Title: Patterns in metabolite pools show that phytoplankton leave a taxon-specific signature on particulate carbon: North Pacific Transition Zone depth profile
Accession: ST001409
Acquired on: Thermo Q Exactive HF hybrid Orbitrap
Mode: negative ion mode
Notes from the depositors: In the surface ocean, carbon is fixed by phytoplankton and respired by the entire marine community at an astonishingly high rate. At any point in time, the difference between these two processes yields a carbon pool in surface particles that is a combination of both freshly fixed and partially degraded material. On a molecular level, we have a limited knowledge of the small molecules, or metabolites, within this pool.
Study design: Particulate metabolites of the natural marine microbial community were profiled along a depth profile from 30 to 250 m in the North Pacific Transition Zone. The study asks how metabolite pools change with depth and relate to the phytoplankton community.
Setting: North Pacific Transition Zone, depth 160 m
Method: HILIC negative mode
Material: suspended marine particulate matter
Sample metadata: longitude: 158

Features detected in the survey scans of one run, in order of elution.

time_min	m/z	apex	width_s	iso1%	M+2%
6.89	129.055	1.0e5	7	-	-
6.89	206.047	9.6e4	14	-	-
6.90	129.091	1.2e5	14	-	-
6.92	249.971	1.1e5	7	-	-
6.93	61.027	3.6e5	15	-	-
6.93	120.056	3.2e5	4	-	-
6.93	121.051	2.2e5	3	-	-
6.93	148.051	2.1e5	10	-	-
6.93	171.066	1.9e5	12	-	-
6.93	100.985	1.7e5	103	-	-
6.95	118.040	1.4e5	5	-	-
6.95	79.956	1.3e5	13	-	-
6.96	256.086	2.3e5	57	-	-
6.99	227.574	2.3e5	28	-	-
7.01	60.957	3.6e5	11	-	-
7.01	107.933	1.3e5	11	-	-
7.01	216.830	9.0e4	21	-	-
7.02	157.051	2.4e5	5	-	-
7.02	150.067	1.8e5	11	-	-
7.02	226.109	1.0e5	7	-	-
7.07	125.899	2.4e5	16	-	-
7.07	249.971	1.4e5	6	-	-
7.08	140.965	1.2e5	19	-	-
7.08	187.061	9.0e4	7	-	-
7.08	326.062	7.5e4	7	-	-
7.14	60.975	2.1e5	16	-	-
7.14	72.992	1.3e5	19	-	-
7.14	138.019	1.0e5	25	-	-
7.16	88.003	1.3e5	8	-	-
7.16	98.966	8.4e4	12	-	-
7.17	82.029	2.9e5	16	-	-
7.17	68.013	2.5e5	8	-	-
7.19	302.034	9.9e4	11	-	-
7.20	60.957	3.3e5	25	-	-
7.20	112.998	1.2e5	14	-	-
7.22	60.974	1.8e5	29	-	-
7.22	164.035	1.1e5	14	-	-
7.22	173.045	1.0e5	10	-	-
7.23	102.988	1.4e5	26	-	-
7.23	338.910	1.2e5	20	-	-
7.23	213.073	1.0e5	13	-	-
7.25	60.979	2.2e5	21	-	-
7.25	256.237	1.3e5	10	-	-
7.28	61.036	3.2e5	14	-	-
7.28	227.575	2.1e5	20	-	-
7.28	270.069	7.9e4	9	-	-
7.30	117.040	1.3e5	16	-	-
7.30	129.091	1.2e5	17	-	-
7.30	80.011	1.1e5	10	-	-
7.33	158.911	1.1e5	5	-	-
7.33	80.916	8.4e4	11	-	-
7.37	61.028	2.5e5	7	-	-
7.37	131.084	2.0e5	11	-	-
7.37	102.988	1.3e5	6	-	-
7.39	158.008	1.1e5	24	-	-
7.40	171.066	1.1e5	15	-	-
7.42	171.139	1.4e5	95	-	-
7.42	216.830	1.4e5	14	-	-
7.43	300.980	3.1e5	7	-	-
7.43	102.055	1.2e5	28	-	-
7.43	117.055	1.0e5	5	-	-
7.45	61.027	3.8e5	32	-	-
7.45	132.056	3.4e5	12	-	-
7.45	562.875	1.6e5	39	-	-
7.45	88.003	1.4e5	10	-	-
7.45	64.000	1.3e5	16	-	-
7.45	249.970	1.1e5	5	-	-
7.45	226.054	1.0e5	8	-	-
7.46	72.992	1.4e5	13	-	-
7.47	145.051	3.1e5	6	-	-
7.47	212.835	3.0e5	76	-	-
7.47	124.051	3.0e5	8	-	-
7.47	112.998	1.1e5	5	-	-
7.49	61.002	4.1e5	9	-	-
7.49	116.071	3.2e5	13	-	-
7.49	227.571	2.0e5	14	-	-
7.49	184.109	1.2e5	7	-	-
7.50	60.980	2.4e5	13	-	-
7.50	101.023	1.4e5	35	-	-
7.54	205.867	2.9e5	37	-	-
7.54	76.969	2.2e5	52	-	-
7.54	91.039	1.4e5	56	-	-
7.55	84.008	3.4e5	174	-	-
7.55	151.062	2.3e5	15	-	-
7.55	101.035	2.1e5	71	-	-
7.60	80.916	1.4e5	12	-	-
7.61	61.037	1.4e5	6	-	-
7.63	60.980	2.4e5	16	-	-
7.66	61.027	3.8e5	15	-	-
7.66	190.975	1.3e5	6	-	-
7.67	121.051	1.6e5	11	-	-
7.67	377.143	1.3e5	28	-	-
7.67	97.040	1.1e5	7	-	-
7.69	346.873	3.0e5	67	-	-
7.69	140.965	1.2e5	13	-	-
7.69	133.984	1.1e5	5	-	-
7.70	98.966	1.3e5	6	-	-
7.70	64.000	1.2e5	10	-	-
7.70	100.039	1.2e5	31	-	-
7.72	82.029	3.0e5	8	-	-
7.72	82.040	3.0e5	11	-	-
7.72	134.035	2.0e5	7	-	-
7.72	98.024	1.8e5	15	-	-
7.72	72.992	1.4e5	11	-	-
7.72	107.024	1.3e5	8	-	-
7.75	93.034	3.2e5	26	-	-
7.75	157.015	1.8e5	101	-	-
7.76	81.045	2.1e5	25	-	-
7.79	132.056	4.3e5	11	-	-
7.79	145.051	2.3e5	17	-	-
7.79	92.024	2.1e5	13	-	-
7.79	171.066	1.7e5	10	-	-
7.81	300.980	3.7e5	7	-	-
7.81	129.055	1.1e5	8	-	-
7.82	60.957	3.8e5	7	-	-
7.82	158.008	1.3e5	10	-	-
7.87	61.009	2.0e5	43	-	-
7.87	196.867	1.9e5	33	-	-
7.87	129.091	1.4e5	15	-	-
7.90	88.003	1.3e5	14	-	-
7.91	79.956	1.3e5	47	-	-
7.95	61.003	3.0e5	9	-	-
7.95	100.039	1.1e5	12	-	-
7.96	96.959	2.9e5	23	-	-
7.96	105.045	1.1e5	7	-	-
7.98	61.027	4.2e5	14	-	-
7.98	226.054	1.4e5	14	-	-
7.98	213.073	1.3e5	13	-	-
7.98	96.976	9.3e4	4	-	-
7.99	136.040	2.2e5	12	-	-
7.99	61.998	2.0e5	4	-	-
7.99	95.979	1.5e5	62	-	-
8.01	381.205	9.4e4	8	-	-
8.04	348.870	1.9e5	58	-	-
8.04	102.055	1.2e5	13	-	-
8.05	105.935	3.9e5	74	-	-
8.05	61.005	1.9e5	22	-	-
8.07	214.833	3.5e5	23	-	-
8.07	227.573	2.5e5	44	-	-
8.07	107.933	2.5e5	24	-	-
8.08	125.899	2.7e5	38	-	-
8.08	224.045	1.5e5	8	-	-
8.10	82.029	2.3e5	20	-	-
8.10	82.040	2.2e5	32	-	-
8.10	157.051	2.1e5	9	-	-
8.10	61.011	1.5e5	4	-	-
8.11	60.974	2.0e5	49	-	-
8.13	78.918	1.5e5	5	-	-
8.13	112.998	1.3e5	5	-	-
8.14	61.027	3.6e5	10	-	-
8.14	61.004	2.1e5	13	-	-
8.14	110.035	2.0e5	25	-	-
8.14	120.056	1.9e5	14	-	-
8.14	123.055	1.8e5	18	-	-
8.14	148.051	1.5e5	14	-	-
8.14	100.039	9.4e4	17	-	-
8.17	242.078	1.0e5	4	-	-
8.19	171.066	1.7e5	14	-	-
8.19	101.023	1.4e5	45	-	-
8.20	127.896	1.3e5	16	-	-
8.25	60.957	3.2e5	36	-	-
8.25	560.877	3.0e5	19	-	-
8.25	194.868	2.3e5	23	-	-
8.26	302.035	7.7e4	7	-	-
8.31	562.875	9.8e4	13	-	-
8.32	256.237	8.6e4	9	-	-
8.34	124.051	1.4e5	9	-	-
8.34	102.055	1.4e5	6	-	-
8.34	129.055	1.3e5	16	-	-
8.34	140.071	9.7e4	9	-	-
8.35	157.015	1.6e5	24	-	-
8.37	89.023	1.5e5	29	-	-
8.38	61.009	2.0e5	10	-	-
8.40	148.051	1.4e5	11	-	-
8.40	158.008	1.3e5	23	-	-
8.40	226.055	9.3e4	8	-	-
8.41	60.957	3.4e5	32	-	-
8.41	151.039	1.2e5	9	-	-
8.43	190.975	1.9e5	27	-	-
8.43	266.741	1.5e5	7	-	-
8.43	143.034	1.3e5	23	-	-
8.44	224.045	1.3e5	8	-	-
8.44	100.960	1.3e5	14	-	-
8.46	227.571	2.2e5	9	-	-
8.46	88.003	1.3e5	21	-	-
8.46	268.740	1.2e5	11	-	-
8.46	326.062	9.0e4	7	-	-
8.47	123.055	1.9e5	12	-	-
8.47	81.045	1.8e5	11	-	-
8.49	124.051	1.5e5	19	-	-
8.50	260.781	3.9e5	11	-	-
8.50	256.785	3.7e5	12	-	-
8.50	102.055	1.4e5	6	-	-
8.52	180.826	3.3e5	10	-	-
8.52	302.683	1.4e5	19	-	-
8.52	213.073	1.2e5	25	-	-
8.53	307.678	4.5e5	31	-	-
8.53	394.818	3.8e5	24	-	-
8.53	129.091	1.7e5	41	-	-
8.53	167.054	8.4e4	8	-	-
8.55	184.823	3.6e5	8	-	-
8.55	311.698	2.6e5	14	-	-
8.55	158.844	1.8e5	25	-	-
8.55	221.896	1.5e5	7	-	-
8.56	145.051	4.1e5	7	-	-
8.56	227.573	2.2e5	8	-	-
8.56	92.024	2.1e5	6	-	-
8.56	148.051	1.5e5	7	-	-
8.58	298.687	1.8e5	5	-	-
8.58	304.681	1.7e5	23	-	-
8.58	98.024	1.6e5	25	-	-
8.58	114.019	8.5e4	28	-	-
8.59	178.844	4.4e5	44	-	-
8.59	160.842	3.4e5	12	-	-
8.59	313.696	2.0e5	12	-	-
8.59	61.010	1.8e5	19	-	-
8.61	296.689	1.2e5	16	-	-
8.62	60.974	2.3e5	37	-	-
8.65	61.002	4.0e5	12	-	-
8.65	116.071	1.5e5	23	-	-
8.65	117.018	8.4e4	7	-	-
8.70	61.027	3.6e5	34	-	-
8.70	124.121	1.3e5	15	-	-
8.71	227.575	2.3e5	11	-	-
8.71	80.729	1.1e5	7	-	-
8.73	144.921	1.5e5	26	-	-
8.74	301.889	2.2e5	17	-	-
8.76	68.013	4.3e5	7	-	-
8.76	92.024	4.2e5	5	-	-
8.76	82.040	3.5e5	11	-	-
8.76	82.029	2.7e5	13	-	-
8.76	123.055	2.4e5	9	-	-
8.76	81.045	2.3e5	8	-	-
8.76	112.998	1.7e5	33	-	-
8.77	61.003	3.9e5	9	-	-
8.77	261.742	2.0e5	33	-	-
8.77	78.905	1.6e5	23	-	-
8.77	322.727	1.4e5	8	-	-
8.79	162.840	1.7e5	33	-	-
8.79	169.098	1.3e5	12	-	-
8.80	200.823	2.6e5	22	-	-
8.80	227.571	2.5e5	34	-	-
8.82	258.814	2.0e5	9	-	-
8.82	177.869	1.8e5	27	-	-
8.82	80.902	1.8e5	25	-	-
8.82	85.028	1.6e5	7	-	-
8.83	94.913	4.2e5	28	-	-
8.83	78.931	1.7e5	14	-	-
8.83	171.139	9.9e4	9	-	-
8.85	96.911	3.7e5	40	-	-
8.85	138.906	2.7e5	28	-	-
8.85	129.055	1.4e5	9	-	-
8.88	290.007	2.5e5	23	-	-
8.88	227.575	2.1e5	13	-	-
8.90	60.974	2.1e5	39	-	-
8.91	292.005	3.0e5	16	-	-
8.93	86.024	2.4e5	64	-	-
8.93	61.009	1.7e5	16	-	-
8.93	196.898	1.4e5	8	-	-
8.94	268.733	2.1e5	31	-	-
8.94	80.929	1.9e5	24	-	-
8.94	98.024	1.4e5	31	-	-
8.96	157.015	1.7e5	34	-	-
8.96	80.729	1.5e5	5	-	-
8.99	61.037	1.6e5	12	-	-
8.99	101.023	1.3e5	8	-	-
9.00	136.909	2.6e5	35	-	-
9.02	60.957	3.2e5	24	-	-
9.02	61.036	3.2e5	18	-	-
9.02	129.091	1.5e5	20	-	-
9.02	202.821	1.3e5	15	-	-
9.03	103.988	1.1e5	7	-	-
9.05	82.040	1.3e5	4	-	-
9.08	143.920	2.6e5	30	-	-
9.08	100.985	2.4e5	6	-	-
9.08	121.029	2.3e5	34	-	-
9.08	303.887	2.2e5	25	-	-
9.08	96.959	2.1e5	14	-	-
9.08	301.889	1.8e5	14	-	-
9.08	98.966	1.7e5	8	-	-
9.08	104.985	1.5e5	33	-	-
9.08	78.881	1.4e5	5	-	-
9.08	80.954	1.3e5	6	-	-
9.08	153.066	1.3e5	7	-	-
9.09	256.086	3.0e5	28	-	-
9.09	313.696	1.9e5	18	-	-
9.09	138.019	1.1e5	28	-	-
9.11	311.698	1.9e5	9	-	-
9.11	121.099	1.2e5	14	-	-
9.12	180.827	3.9e5	10	-	-
9.12	101.023	1.3e5	12	-	-
9.12	102.055	1.0e5	18	-	-
9.14	184.822	3.6e5	11	-	-
9.15	117.040	2.8e5	35	-	-
9.15	304.681	1.8e5	14	-	-
9.15	221.896	1.1e5	6	-	-
9.15	114.055	9.7e4	13	-	-
9.17	61.027	3.2e5	27	-	-
9.17	89.023	1.4e5	32	-	-
9.18	302.683	1.2e5	17	-	-
9.18	302.034	7.4e4	6	-	-
9.20	60.957	3.0e5	33	-	-
9.20	260.781	3.0e5	14	-	-
9.21	258.783	4.4e5	14	-	-
9.21	256.785	2.2e5	17	-	-
9.21	61.004	1.6e5	6	-	-
9.21	76.969	1.6e5	23	-	-
9.21	88.003	1.1e5	9	-	-
9.23	158.008	1.1e5	10	-	-
9.24	133.984	3.4e5	34	-	-
9.24	140.965	1.5e5	17	-	-
9.26	115.075	4.3e5	38	-	-
9.26	339.905	4.2e5	17	-	-
9.26	237.125	1.6e5	22	-	-
9.26	112.998	1.5e5	24	-	-
9.26	137.940	1.2e5	26	-	-
9.27	268.740	1.2e5	16	-	-
9.27	134.960	9.2e4	8	-	-
9.27	100.960	8.6e4	6	-	-
9.29	227.574	2.2e5	19	-	-
9.32	134.981	4.0e5	38	-	-
9.32	123.055	1.5e5	33	-	-
9.32	171.067	1.4e5	18	-	-
9.32	156.000	1.3e5	34	-	-
9.33	127.896	2.8e5	14	-	-
9.33	214.833	2.7e5	8	-	-
9.33	61.027	2.4e5	10	-	-
9.33	212.835	2.1e5	7	-	-
9.33	61.003	2.0e5	6	-	-
9.33	223.798	1.7e5	7	-	-
9.33	115.039	1.6e5	48	-	-
9.33	221.801	1.3e5	7	-	-
9.33	95.979	1.1e5	21	-	-
9.33	116.928	1.0e5	11	-	-
9.33	143.034	8.4e4	9	-	-
9.35	255.736	1.9e5	9	-	-
9.36	261.730	2.4e5	10	-	-
9.36	160.979	2.0e5	27	-	-
9.36	60.978	1.3e5	8	-	-
9.38	190.975	2.9e5	18	-	-
9.38	266.741	1.4e5	14	-	-
9.38	192.972	1.4e5	18	-	-
9.39	61.998	1.6e5	6	-	-
9.39	81.045	1.4e5	5	-	-
9.39	103.988	1.2e5	23	-	-
9.41	191.975	1.3e5	14	-	-
9.42	215.781	4.0e5	11	-	-
9.42	61.036	2.2e5	31	-	-
9.42	130.040	1.4e5	6	-	-
9.42	129.055	1.2e5	14	-	-
9.42	169.098	8.6e4	10	-	-
9.42	130.983	8.2e4	5	-	-
9.44	211.786	3.0e5	13	-	-
9.44	61.010	2.1e5	23	-	-
9.44	217.779	1.6e5	7	-	-
9.44	249.970	1.2e5	32	-	-
9.44	134.035	1.0e5	5	-	-
9.44	158.008	1.0e5	26	-	-
9.44	143.070	9.0e4	5	-	-
9.47	61.027	3.2e5	18	-	-
9.50	173.828	2.2e5	18	-	-
9.50	85.028	1.7e5	28	-	-
9.50	60.975	1.4e5	10	-	-
9.51	110.925	3.8e5	5	-	-
9.51	61.027	2.6e5	13	-	-
9.51	257.939	1.6e5	25	-	-
9.51	88.003	9.2e4	36	-	-
9.53	112.922	2.7e5	6	-	-
9.54	165.019	1.2e5	12	-	-
9.54	135.894	1.1e5	27	-	-
9.54	170.833	7.8e4	13	-	-
9.56	148.051	2.5e5	26	-	-
9.56	124.051	1.4e5	13	-	-
9.56	95.979	1.3e5	22	-	-
9.56	208.941	1.2e5	25	-	-
9.56	61.037	1.1e5	20	-	-
9.57	300.980	2.2e5	9	-	-
9.57	118.903	1.2e5	8	-	-
9.59	136.891	2.4e5	23	-	-
9.61	61.010	1.3e5	26	-	-
9.61	288.035	8.6e4	6	-	-
9.62	92.024	2.6e5	10	-	-
9.62	101.023	1.1e5	26	-	-
9.62	226.054	6.5e4	16	-	-
9.64	60.957	2.4e5	24	-	-
9.64	129.055	8.2e4	22	-	-
9.65	61.002	4.1e5	6	-	-
9.65	118.040	2.3e5	12	-	-
9.65	151.950	1.2e5	27	-	-
9.67	117.018	7.4e4	12	-	-
9.68	110.035	1.3e5	5	-	-
9.68	210.938	7.2e4	23	-	-
9.70	96.953	1.2e5	21	-	-
9.70	165.019	9.3e4	24	-	-
9.73	60.870	3.9e5	4	-	-
9.73	286.038	1.2e5	37	-	-
9.74	138.859	1.8e5	57	-	-
9.74	154.944	5.5e4	29	-	-
9.76	108.936	1.4e5	44	-	-
9.76	82.029	1.2e5	5	-	-
